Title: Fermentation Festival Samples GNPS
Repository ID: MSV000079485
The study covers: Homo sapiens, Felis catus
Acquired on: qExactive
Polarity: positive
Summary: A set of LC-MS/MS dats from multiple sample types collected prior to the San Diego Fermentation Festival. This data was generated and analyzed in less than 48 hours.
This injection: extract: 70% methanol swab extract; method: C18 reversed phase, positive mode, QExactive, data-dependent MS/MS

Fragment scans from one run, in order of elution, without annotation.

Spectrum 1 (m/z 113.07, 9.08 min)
113.060:0.128
113.071:0.604
113.084:0.117
113.090:0.790
113.107:1.000

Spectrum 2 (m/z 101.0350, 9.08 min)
101.035:0.607
101.071:1.000
101.079:0.174
101.108:0.428

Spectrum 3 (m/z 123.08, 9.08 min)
123.067:0.177
123.079:1.000
123.092:0.578
123.117:0.050

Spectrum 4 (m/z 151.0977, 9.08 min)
107.086:0.053
109.076:0.085
110.072:0.451
111.079:0.721
124.087:0.153
134.071:0.114
151.098:1.000

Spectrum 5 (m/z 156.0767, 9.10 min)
110.072:1.000
114.067:0.157
139.074:0.295
156.080:0.134

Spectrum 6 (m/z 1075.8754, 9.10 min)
171.014:0.293
197.011:0.160
198.991:0.053
213.005:0.297
214.986:0.375
223.119:0.050
229.001:1.000
230.981:0.057
232.996:0.154
239.113:0.052
240.983:0.073
247.012:0.224
254.962:0.077
254.998:0.080
256.980:0.049
267.090:0.147
274.990:0.040
281.105:0.210
283.085:0.077
297.101:0.064
299.081:0.072
325.077:0.179
339.093:0.044
411.184:0.049
435.276:0.146
493.266:0.056
601.486:0.490
733.445:0.046
769.669:0.211
775.477:0.046
1067.213:0.046

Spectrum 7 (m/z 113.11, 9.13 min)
113.060:0.148
113.071:0.470
113.084:0.119
113.090:0.794
113.107:1.000

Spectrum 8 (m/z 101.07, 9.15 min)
101.035:0.667
101.071:1.000
101.079:0.139
101.108:0.399

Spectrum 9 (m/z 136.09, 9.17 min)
107.061:0.017
109.011:0.018
109.076:0.267
119.060:0.067
136.087:1.000

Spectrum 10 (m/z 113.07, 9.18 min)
111.092:0.038
113.071:1.000

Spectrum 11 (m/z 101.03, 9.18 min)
101.035:0.583
101.071:1.000
101.079:0.187
101.108:0.443

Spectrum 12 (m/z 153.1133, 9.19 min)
110.072:0.114
111.080:0.067
111.092:0.172
112.036:0.043
112.087:1.000
117.960:0.060
136.087:0.291
153.113:0.583

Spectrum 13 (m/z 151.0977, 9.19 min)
107.086:0.064
109.076:0.083
110.072:0.510
111.079:0.774
124.087:0.137
134.071:0.095
151.098:1.000

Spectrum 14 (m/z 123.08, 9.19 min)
108.056:0.024
123.079:1.000

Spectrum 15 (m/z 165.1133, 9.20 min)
107.061:0.080
111.079:0.045
111.092:0.106
122.071:0.155
123.067:0.147
123.092:0.127
124.051:0.025
124.087:0.625
125.095:0.144
136.087:0.039
137.060:0.026
137.096:0.051
138.102:0.094
147.080:0.026
148.087:0.388
165.114:1.000

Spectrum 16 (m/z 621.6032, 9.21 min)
281.295:0.364
282.279:1.000
299.305:0.433

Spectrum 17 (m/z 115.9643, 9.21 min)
101.111:0.519
115.964:1.000

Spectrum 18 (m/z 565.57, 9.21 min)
281.295:0.220
282.279:0.963
299.305:0.136
309.326:0.214
310.310:1.000
327.337:0.135

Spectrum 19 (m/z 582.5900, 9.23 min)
281.295:0.339
282.279:1.000
299.305:0.351

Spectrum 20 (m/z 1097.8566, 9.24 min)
559.517:0.502
560.520:0.971
561.523:0.432
1097.858:1.000

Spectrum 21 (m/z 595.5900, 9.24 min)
114.055:0.040
136.069:0.055
238.005:0.049
281.295:0.304
282.276:1.000
283.282:0.967
299.305:0.309
300.308:0.248
349.027:0.054
513.468:0.053
592.359:0.051

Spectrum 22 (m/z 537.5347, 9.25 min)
281.295:0.236
282.279:1.000
299.305:0.130

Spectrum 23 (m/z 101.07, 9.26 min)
101.035:0.673
101.071:1.000
101.079:0.206
101.108:0.353

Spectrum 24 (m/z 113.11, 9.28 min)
113.060:0.078
113.071:0.463
113.090:0.766
113.108:1.000

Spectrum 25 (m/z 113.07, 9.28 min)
111.092:0.038
113.071:1.000

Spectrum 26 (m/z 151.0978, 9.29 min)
107.086:0.066
109.076:0.072
110.072:0.512
111.079:0.734
124.087:0.131
134.071:0.086
151.098:1.000

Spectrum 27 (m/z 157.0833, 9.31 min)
111.075:0.045
115.964:1.000
121.102:0.049
133.975:0.236
157.084:0.444

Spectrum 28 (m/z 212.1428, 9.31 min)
103.995:0.024
120.081:0.214
181.101:0.261
197.133:0.025
205.987:0.024
212.143:1.000

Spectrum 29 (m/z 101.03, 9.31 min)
101.035:0.624
101.071:1.000
101.079:0.168
101.108:0.373

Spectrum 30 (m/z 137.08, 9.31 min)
109.065:0.032
110.072:0.227
110.079:0.034
120.056:0.020
137.082:1.000

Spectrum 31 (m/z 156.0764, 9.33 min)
110.072:1.000
114.066:0.183
139.074:0.228
156.078:0.119

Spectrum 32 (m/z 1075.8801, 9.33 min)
147.120:0.042
155.019:0.040
171.014:0.292
197.012:0.186
198.991:0.145
213.007:0.320
214.986:0.264
229.001:1.000
230.981:0.042
232.996:0.159
239.113:0.055
240.982:0.055
247.012:0.316
248.990:0.052
254.961:0.101
254.999:0.062
256.979:0.053
267.089:0.170
268.976:0.056
281.105:0.246
283.083:0.062
297.099:0.118
299.079:0.043
325.077:0.152
327.091:0.050
339.093:0.058
341.071:0.043
409.171:0.045
433.297:0.112
435.273:0.046
601.486:0.531
605.851:0.041
769.669:0.311
930.519:0.042

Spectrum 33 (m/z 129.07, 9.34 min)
111.081:0.043
111.092:0.113
112.095:1.000

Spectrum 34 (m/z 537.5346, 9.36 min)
281.295:0.226
282.279:1.000
299.305:0.134

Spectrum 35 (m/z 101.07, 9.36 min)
101.035:0.683
101.071:1.000
101.079:0.185
101.108:0.355

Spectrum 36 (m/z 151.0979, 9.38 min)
107.086:0.079
109.076:0.096
110.072:0.506
111.079:0.768
124.087:0.147
134.071:0.104
151.098:1.000

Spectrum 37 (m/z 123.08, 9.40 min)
122.071:0.028
123.079:1.000
123.092:0.693
123.117:0.103

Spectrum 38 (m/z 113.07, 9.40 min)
113.060:0.123
113.071:0.525
113.084:0.146
113.090:0.721
113.107:1.000

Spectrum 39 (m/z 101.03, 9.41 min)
101.035:0.698
101.071:1.000
101.079:0.184
101.108:0.361

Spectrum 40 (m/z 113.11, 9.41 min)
113.060:0.095
113.071:0.619
113.084:0.125
113.091:0.822
113.107:1.000
